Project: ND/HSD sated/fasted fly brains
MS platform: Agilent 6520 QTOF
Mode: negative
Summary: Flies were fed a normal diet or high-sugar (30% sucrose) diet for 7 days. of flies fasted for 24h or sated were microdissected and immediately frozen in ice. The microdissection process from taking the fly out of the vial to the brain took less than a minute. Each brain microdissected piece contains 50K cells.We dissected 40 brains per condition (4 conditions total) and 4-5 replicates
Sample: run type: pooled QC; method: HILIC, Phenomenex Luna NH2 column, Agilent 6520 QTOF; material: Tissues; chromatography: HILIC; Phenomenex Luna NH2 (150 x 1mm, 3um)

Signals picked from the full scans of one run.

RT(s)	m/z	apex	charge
392	233.041	8.7e2	-
393	232.922	1.9e3	-
393	225.066	1.7e3	-
393	478.154	1.3e3	-
394	506.187	1.7e3	1
394	258.921	1.3e3	-
394	279.231	1.1e3	-
394	261.052	1.0e3	-
395	251.099	8.4e2	-
395	135.971	8.4e2	-
396	343.259	2.6e3	-
396	210.918	1.2e3	-
396	481.256	9.3e2	-
397	457.175	9.8e2	-
398	176.044	1.8e3	-
399	261.057	1.2e3	-
399	235.181	8.1e2	-
401	512.137	1.0e3	-
401	297.244	8.2e2	-
402	193.052	1.2e3	-
402	284.266	7.3e2	-
404	156.950	9.9e2	-
405	161.042	9.3e2	-
406	232.027	1.3e3	-
406	639.263	1.3e3	-
407	249.033	1.4e3	-
407	253.217	9.9e2	-
407	687.544	8.3e2	1
408	120.038	1.1e3	-
408	1030.012	8.8e2	-
408	129.091	7.7e2	-
409	297.147	2.2e3	-
410	714.507	1.3e3	1
410	215.036	8.8e2	-
410	177.042	7.9e2	-
411	185.155	1.3e3	-
412	225.070	9.0e2	-
412	89.025	7.5e2	-
413	364.095	1.1e3	-
413	230.046	1.0e3	-
414	492.161	8.1e2	-
415	983.996	1.2e3	-
416	150.040	1.9e3	-
416	193.054	1.2e3	-
417	210.919	1.3e3	-
417	266.013	1.2e3	-
418	194.939	1.8e3	-
418	705.203	7.2e2	-
419	385.071	1.5e3	-
419	208.070	1.3e3	-
419	360.115	1.1e3	-
419	354.852	7.7e2	-
420	188.036	2.2e3	-
420	1015.984	1.1e3	-
420	233.042	1.1e3	-
420	423.103	1.1e3	-
420	232.025	1.0e3	-
420	319.076	9.0e2	-
420	405.102	9.0e2	-
420	381.085	8.8e2	-
421	399.068	1.8e3	-
421	423.040	1.0e3	-
422	267.158	8.3e2	-
423	149.046	2.0e3	-
423	322.009	1.8e3	-
423	744.552	9.8e2	-
425	512.141	1.6e3	-
425	258.920	1.2e3	-
425	152.935	7.3e2	-
426	491.162	1.5e3	-
426	421.043	1.1e3	-
426	176.930	7.9e2	-
426	281.987	7.2e2	-
427	185.154	2.2e3	-
428	483.129	8.1e2	-
429	423.107	1.1e3	-
429	235.180	8.2e2	-
430	319.079	1.0e3	-
431	266.014	1.3e3	-
431	177.038	9.5e2	-
432	210.921	1.4e3	-
432	232.027	8.3e2	-
436	138.940	8.9e2	-
436	341.272	8.6e2	-
438	267.160	1.3e3	-
439	249.027	1.3e3	-
440	115.069	1.5e3	-
441	270.882	9.9e2	-
441	256.234	8.7e2	-
445	156.948	1.2e3	-
447	399.063	1.0e3	-
448	325.021	7.6e2	-
448	121.027	7.3e2	-
449	285.095	1.6e3	-
449	421.040	8.3e2	-
450	691.975	1.7e3	-
450	1015.984	1.6e3	-
451	340.231	1.6e3	-
451	206.004	9.9e2	-
452	983.997	1.1e3	-
452	399.068	8.3e2	-
452	385.067	8.2e2	-
453	258.922	1.0e3	-
454	210.922	1.5e3	-
456	213.965	7.5e2	-
457	172.142	1.0e3	-
459	193.052	1.2e3	-
459	687.544	8.1e2	-
460	261.056	9.9e2	-
462	254.958	7.9e2	-
464	119.976	9.2e2	-
466	177.041	8.3e2	-
467	233.045	1.1e3	-
473	551.210	2.2e3	1
474	249.032	1.7e3	-
474	336.898	1.1e3	-
474	430.156	9.0e2	-
474	327.060	8.3e2	-
475	421.166	1.2e3	1
475	288.907	1.2e3	-
475	743.539	1.2e3	-
476	461.035	1.0e3	-
477	114.926	9.6e2	-
478	185.027	2.0e3	-
478	156.949	1.5e3	-
478	336.894	1.3e3	-
478	134.973	1.2e3	-
478	98.952	1.2e3	-
478	261.058	1.1e3	-
478	176.927	1.1e3	-
479	173.957	2.4e3	-
479	208.070	1.4e3	-
480	325.020	7.2e2	-
482	174.955	2.0e3	-
482	254.957	7.5e2	-
482	1031.977	7.3e2	-
483	315.250	9.4e2	-
484	120.038	1.2e3	-
484	192.903	1.2e3	-
484	180.035	7.4e2	-
484	150.934	7.2e2	-
485	199.172	1.0e3	-
485	254.905	8.7e2	-
487	285.099	1.9e3	-
487	176.929	1.1e3	-
488	124.991	1.8e3	-
488	239.125	1.2e3	-
488	115.072	1.0e3	-
489	233.042	1.3e3	-
489	270.880	1.2e3	-
489	253.112	9.0e2	-
489	284.268	7.8e2	-
490	286.913	1.9e3	-
491	206.008	1.5e3	-
491	235.181	8.8e2	-
492	132.936	1.5e3	-
492	741.519	8.3e2	-
493	378.090	7.9e2	-
494	155.946	1.5e3	-
494	208.069	1.1e3	-
495	258.921	1.4e3	-
495	177.040	9.9e2	-
496	233.044	1.3e3	-
497	261.055	9.8e2	-
497	170.043	8.1e2	-
499	194.939	2.6e3	1
499	249.032	1.6e3	-
499	206.010	1.3e3	-
499	199.171	8.3e2	-
501	337.212	1.7e3	-
501	336.897	1.3e3	-
501	88.041	1.0e3	-
501	152.934	7.6e2	-
502	193.054	1.4e3	-
503	210.923	2.1e3	-
503	288.908	1.1e3	-
503	254.906	9.5e2	-
503	303.048	8.1e2	-
504	286.911	2.0e3	-
504	310.901	7.8e2	-
505	270.879	1.1e3	-
505	165.979	8.1e2	-
505	744.548	7.8e2	-
506	135.031	1.0e3	-
507	281.249	8.7e2	-
509	539.138	8.1e2	-
509	256.237	7.4e2	-
510	968.006	1.2e3	-
510	94.981	8.8e2	-
510	289.062	7.2e2	-
512	208.071	1.4e3	-
512	188.938	7.4e2	-
513	358.882	7.3e2	-
515	177.041	9.4e2	-
517	235.183	8.1e2	-
518	289.061	7.6e2	-
519	171.008	1.3e3	-
519	122.968	8.5e2	-
520	401.131	9.4e2	-
520	199.169	9.0e2	-
